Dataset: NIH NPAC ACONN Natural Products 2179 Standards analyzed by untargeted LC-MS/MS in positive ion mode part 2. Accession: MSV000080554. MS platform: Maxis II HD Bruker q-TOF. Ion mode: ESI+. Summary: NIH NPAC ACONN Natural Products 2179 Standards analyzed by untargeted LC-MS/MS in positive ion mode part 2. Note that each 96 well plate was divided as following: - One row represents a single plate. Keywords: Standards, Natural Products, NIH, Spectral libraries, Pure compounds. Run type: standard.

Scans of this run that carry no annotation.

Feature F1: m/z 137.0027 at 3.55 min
[77.987,366]
[86.003,109]
[86.992,798]
[87.996,67]
[95.009,999]
[95.999,656]
[97.000,65]
[104.015,296]
[116.005,127]
[125.010,65]

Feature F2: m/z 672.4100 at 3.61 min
[337.200,42]
[377.266,30]
[419.278,72]
[437.288,105]
[484.270,54]
[525.345,40]
[566.343,33]
[584.360,131]
[585.363,71]
[672.412,999]

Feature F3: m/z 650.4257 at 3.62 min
[93.073,173]
[95.084,207]
[99.080,394]
[107.086,297]
[120.082,721]
[166.087,999]
[190.970,233]
[314.181,186]
[500.349,151]
[632.415,275]

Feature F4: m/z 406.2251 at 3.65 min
[81.068,400]
[102.053,351]
[105.069,335]
[119.086,999]
[130.049,365]
[133.101,513]
[159.117,310]
[174.038,340]
[175.151,986]
[241.162,385]

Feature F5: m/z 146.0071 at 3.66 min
[71.008,77]
[86.002,422]
[86.993,218]
[87.994,128]
[95.009,684]
[95.999,465]
[104.015,999]
[108.950,92]
[125.000,85]
[126.970,82]

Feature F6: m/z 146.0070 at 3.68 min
[76.998,149]
[77.989,211]
[86.003,398]
[86.990,531]
[90.947,101]
[95.009,999]
[95.998,120]
[104.014,407]
[105.941,74]
[115.985,74]

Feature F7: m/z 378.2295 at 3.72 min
[129.071,248]
[143.086,191]
[171.118,291]
[187.150,236]
[189.129,291]
[227.179,999]
[245.190,371]
[271.171,178]
[302.212,793]
[303.214,190]

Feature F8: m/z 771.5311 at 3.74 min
[138.093,36]
[147.117,49]
[166.088,108]
[255.176,46]
[273.186,34]
[350.250,39]
[368.260,226]
[369.260,46]
[386.269,999]
[387.273,184]

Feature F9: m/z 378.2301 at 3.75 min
[105.071,727]
[133.101,478]
[159.119,693]
[161.136,521]
[201.164,866]
[215.185,493]
[227.180,999]
[274.215,720]
[302.208,902]
[318.212,575]

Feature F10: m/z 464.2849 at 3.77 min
[138.093,93]
[147.117,127]
[166.087,275]
[185.099,64]
[255.174,91]
[350.249,62]
[368.259,247]
[369.262,66]
[386.270,999]
[387.273,218]

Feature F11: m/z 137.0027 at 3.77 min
[69.983,65]
[77.987,182]
[86.008,195]
[86.992,759]
[95.009,961]
[95.998,999]
[97.004,170]
[104.016,410]
[111.020,66]
[116.007,207]

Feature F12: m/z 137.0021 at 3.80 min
[73.981,105]
[77.987,524]
[86.003,135]
[86.992,988]
[95.010,999]
[96.000,834]
[96.980,95]
[99.010,102]
[104.014,688]
[116.006,221]

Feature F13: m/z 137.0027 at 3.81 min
[77.987,391]
[80.015,66]
[86.001,380]
[86.992,960]
[87.928,77]
[95.009,963]
[95.998,999]
[97.000,147]
[104.014,638]
[116.009,84]

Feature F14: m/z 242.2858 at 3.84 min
[83.049,408]
[84.958,999]
[95.010,400]
[121.995,332]
[125.010,326]
[126.004,312]
[150.137,370]
[152.978,364]
[163.982,344]
[181.990,525]

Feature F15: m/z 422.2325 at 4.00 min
[165.085,31]
[180.959,22]
[227.033,25]
[229.145,26]
[296.200,473]
[297.205,57]
[322.149,18]
[351.186,20]
[357.159,19]
[422.230,999]

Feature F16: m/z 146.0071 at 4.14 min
[86.002,404]
[86.993,864]
[90.942,235]
[95.997,999]
[96.997,284]
[104.013,518]
[107.987,227]
[116.007,231]
[116.969,215]
[125.010,448]

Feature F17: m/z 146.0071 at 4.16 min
[76.999,367]
[86.991,390]
[87.009,232]
[90.948,177]
[95.010,999]
[95.998,373]
[97.000,128]
[104.016,303]
[116.005,157]
[124.991,128]

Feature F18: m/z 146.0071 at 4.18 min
[77.987,141]
[86.004,511]
[86.992,158]
[90.949,275]
[95.010,999]
[96.001,161]
[104.016,547]
[115.986,134]
[116.005,348]
[117.967,173]

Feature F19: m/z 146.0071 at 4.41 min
[71.936,439]
[86.010,770]
[88.966,285]
[89.003,784]
[92.949,294]
[94.987,999]
[95.008,821]
[104.015,583]
[116.006,784]

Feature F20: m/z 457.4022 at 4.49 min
[81.068,40]
[85.101,45]
[127.088,39]
[128.072,133]
[146.081,76]
[240.200,114]
[240.233,999]
[241.238,105]
[345.278,105]
[457.401,531]

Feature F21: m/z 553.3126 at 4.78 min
[225.041,114]
[251.047,999]
[252.052,99]
[299.062,135]
[307.109,589]
[363.172,862]
[364.175,139]
[419.233,546]
[420.239,189]
[475.298,284]

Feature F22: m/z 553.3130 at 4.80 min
[251.046,931]
[252.052,99]
[299.069,62]
[307.111,512]
[363.173,999]
[364.179,133]
[419.234,534]
[420.229,73]
[475.300,286]
[476.299,80]

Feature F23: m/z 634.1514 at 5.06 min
[163.157,24]
[211.751,18]
[223.064,19]
[229.044,19]
[257.018,24]
[288.006,18]
[470.869,19]
[537.146,18]
[632.212,18]
[634.154,999]

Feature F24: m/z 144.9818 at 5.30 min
[98.095,135]
[98.951,67]
[103.951,49]
[121.965,999]
[131.961,306]

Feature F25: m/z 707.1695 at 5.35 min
[167.058,9]
[225.046,10]
[227.039,9]
[299.065,13]
[302.059,10]
[303.061,9]
[357.073,22]
[359.046,9]
[374.103,13]
[707.171,999]

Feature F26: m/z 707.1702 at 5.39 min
[177.115,32]
[226.045,47]
[268.826,38]
[327.231,37]
[340.264,37]
[358.066,29]
[371.163,150]
[435.244,33]
[437.352,34]
[707.171,999]

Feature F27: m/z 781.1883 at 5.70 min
[223.070,23]
[227.040,54]
[301.064,21]
[355.069,46]
[356.071,32]
[371.099,19]
[374.101,28]
[447.130,25]
[734.527,21]
[781.191,999]

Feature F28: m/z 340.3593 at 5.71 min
[72.005,44]
[74.060,27]
[130.939,25]
[149.136,27]
[153.959,24]
[164.085,24]
[200.201,37]
[238.893,24]
[267.091,23]
[340.358,999]

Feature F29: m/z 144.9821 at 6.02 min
[90.933,48]
[98.952,340]
[120.966,91]
[121.968,999]
[131.963,349]

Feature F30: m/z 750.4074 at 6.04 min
[333.068,43]
[387.209,44]
[487.181,31]
[693.352,131]
[694.356,59]
[695.361,44]
[709.385,999]
[710.388,341]
[711.385,281]
[712.380,42]

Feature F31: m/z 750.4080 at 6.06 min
[147.118,40]
[331.146,39]
[387.209,38]
[693.353,150]
[694.351,47]
[695.355,68]
[709.383,999]
[710.387,372]
[711.382,272]
[712.382,32]

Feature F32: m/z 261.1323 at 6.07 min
[117.070,66]
[142.945,109]
[154.971,69]
[156.970,107]
[157.960,85]
[159.088,72]
[170.992,71]
[180.988,75]
[233.895,117]
[261.131,999]

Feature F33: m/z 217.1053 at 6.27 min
[90.974,185]
[105.037,40]
[112.911,84]
[134.934,57]
[135.929,115]
[148.968,41]
[153.939,67]
[175.083,49]
[176.094,58]
[217.107,999]

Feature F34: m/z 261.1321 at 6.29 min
[105.049,75]
[122.925,83]
[163.070,85]
[189.098,85]
[190.999,100]
[194.013,134]
[203.982,76]
[210.882,79]
[220.883,171]
[261.132,999]

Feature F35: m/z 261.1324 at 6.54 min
[126.130,59]
[152.985,64]
[154.948,124]
[170.993,43]
[194.009,60]
[210.888,96]
[220.875,56]
[233.898,113]
[238.882,54]
[261.130,999]

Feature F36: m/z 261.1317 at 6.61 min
[92.949,118]
[152.952,58]
[156.960,52]
[171.001,60]
[177.077,53]
[194.014,62]
[194.981,50]
[210.888,52]
[220.868,52]
[261.132,999]

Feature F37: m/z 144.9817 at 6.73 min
[80.931,49]
[90.934,35]
[98.950,122]
[121.968,999]
[123.918,38]
[131.962,171]

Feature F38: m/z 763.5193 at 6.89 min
[101.071,999]
[102.074,84]
[102.128,295]
[685.434,114]
[763.515,37]

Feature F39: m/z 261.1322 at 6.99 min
[105.047,54]
[108.884,55]
[110.952,59]
[149.060,53]
[149.081,82]
[170.995,139]
[194.014,113]
[238.888,52]
[256.897,55]
[261.131,999]

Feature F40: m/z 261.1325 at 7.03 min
[95.051,60]
[110.960,79]
[169.078,44]
[170.996,161]
[173.100,49]
[192.103,80]
[194.011,94]
[203.110,61]
[228.894,48]
[261.132,999]

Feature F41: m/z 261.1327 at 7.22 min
[97.075,37]
[107.052,35]
[123.035,46]
[154.974,50]
[170.996,112]
[172.963,69]
[194.012,55]
[204.149,39]
[210.883,47]
[261.132,999]

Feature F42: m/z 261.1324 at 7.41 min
[102.948,34]
[105.036,29]
[107.047,29]
[150.044,32]
[161.091,48]
[170.997,103]
[172.959,36]
[194.011,28]
[238.880,27]
[261.133,999]

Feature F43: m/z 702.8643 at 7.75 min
[90.977,389]
[135.004,33]
[158.966,472]
[226.954,999]
[294.937,44]
[362.927,286]
[363.931,47]
[430.915,230]

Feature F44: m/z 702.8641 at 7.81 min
[90.977,400]
[158.965,502]
[226.952,999]
[294.940,68]
[362.927,339]
[430.914,285]
[498.904,51]

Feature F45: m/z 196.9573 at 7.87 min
[71.930,138]
[79.020,576]
[90.949,218]
[108.959,177]
[119.934,269]
[122.968,208]
[134.957,999]
[152.964,352]
[155.952,109]
[155.983,114]

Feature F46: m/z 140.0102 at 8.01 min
[78.995,381]
[79.020,114]
[80.993,108]
[97.008,587]
[99.004,999]
[101.999,109]
[106.992,111]
[110.992,122]
[117.014,119]
[125.005,218]

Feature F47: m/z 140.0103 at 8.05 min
[78.996,191]
[80.993,560]
[90.985,276]
[97.008,999]
[99.004,668]
[110.009,556]
[115.022,242]
[124.965,495]
[125.003,252]
[125.975,311]

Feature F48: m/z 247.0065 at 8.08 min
[125.002,190]
[140.997,299]
[143.012,352]
[143.985,225]
[159.009,999]
[168.917,263]
[168.992,221]
[171.905,288]
[186.929,550]
[187.003,515]

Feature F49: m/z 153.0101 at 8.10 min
[78.996,460]
[79.020,263]
[87.904,219]
[90.947,365]
[97.008,999]
[104.995,210]
[108.959,263]
[123.009,312]
[140.980,297]
[141.017,248]

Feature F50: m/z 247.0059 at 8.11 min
[125.003,213]
[140.997,320]
[143.013,525]
[143.983,286]
[159.008,999]
[168.918,276]
[168.993,264]
[171.905,285]
[186.929,542]
[187.003,809]

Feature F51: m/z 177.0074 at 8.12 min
[86.002,314]
[86.996,102]
[87.998,101]
[95.009,999]
[96.006,246]
[104.014,484]
[105.013,140]
[116.006,258]
[117.004,172]
[147.006,98]

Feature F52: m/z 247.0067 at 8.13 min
[140.997,187]
[143.012,571]
[143.984,269]
[153.895,237]
[159.007,999]
[168.919,216]
[168.992,260]
[171.906,281]
[186.929,284]
[187.002,516]

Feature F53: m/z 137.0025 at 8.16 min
[77.987,195]
[78.014,59]
[86.003,404]
[86.992,510]
[95.009,999]
[95.999,729]
[97.005,82]
[99.005,62]
[104.014,318]
[116.007,105]

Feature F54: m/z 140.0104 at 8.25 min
[78.995,361]
[79.021,134]
[80.992,69]
[97.008,827]
[99.003,999]
[109.008,64]
[109.975,70]
[110.013,81]
[117.015,74]
[124.960,87]

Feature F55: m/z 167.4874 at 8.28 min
[72.934,266]
[79.020,215]
[100.001,699]
[100.990,215]
[101.999,697]
[109.007,204]
[134.922,430]
[134.956,999]
[150.955,227]
[152.967,555]

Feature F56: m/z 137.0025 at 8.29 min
[77.974,58]
[77.986,79]
[86.004,98]
[86.992,308]
[95.009,999]
[95.999,334]
[104.014,456]
[116.007,167]
[118.950,59]
[125.011,73]

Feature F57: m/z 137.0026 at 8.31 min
[77.987,273]
[86.003,175]
[86.994,999]
[88.994,73]
[95.010,837]
[95.998,785]
[104.015,548]
[109.992,47]
[116.007,120]
[125.013,76]

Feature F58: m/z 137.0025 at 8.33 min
[77.986,116]
[86.002,464]
[86.992,700]
[95.010,999]
[95.999,592]
[102.954,120]
[104.014,386]
[108.960,115]
[109.986,110]
[116.010,150]

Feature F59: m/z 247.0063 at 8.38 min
[90.904,129]
[140.997,181]
[143.013,541]
[143.984,340]
[153.898,195]
[159.008,999]
[168.992,298]
[171.905,352]
[186.928,337]
[187.003,690]

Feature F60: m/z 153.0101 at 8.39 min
[72.935,121]
[78.996,261]
[79.019,156]
[88.992,141]
[90.950,108]
[97.008,999]
[108.958,146]
[140.980,230]
[141.019,200]
[141.990,117]
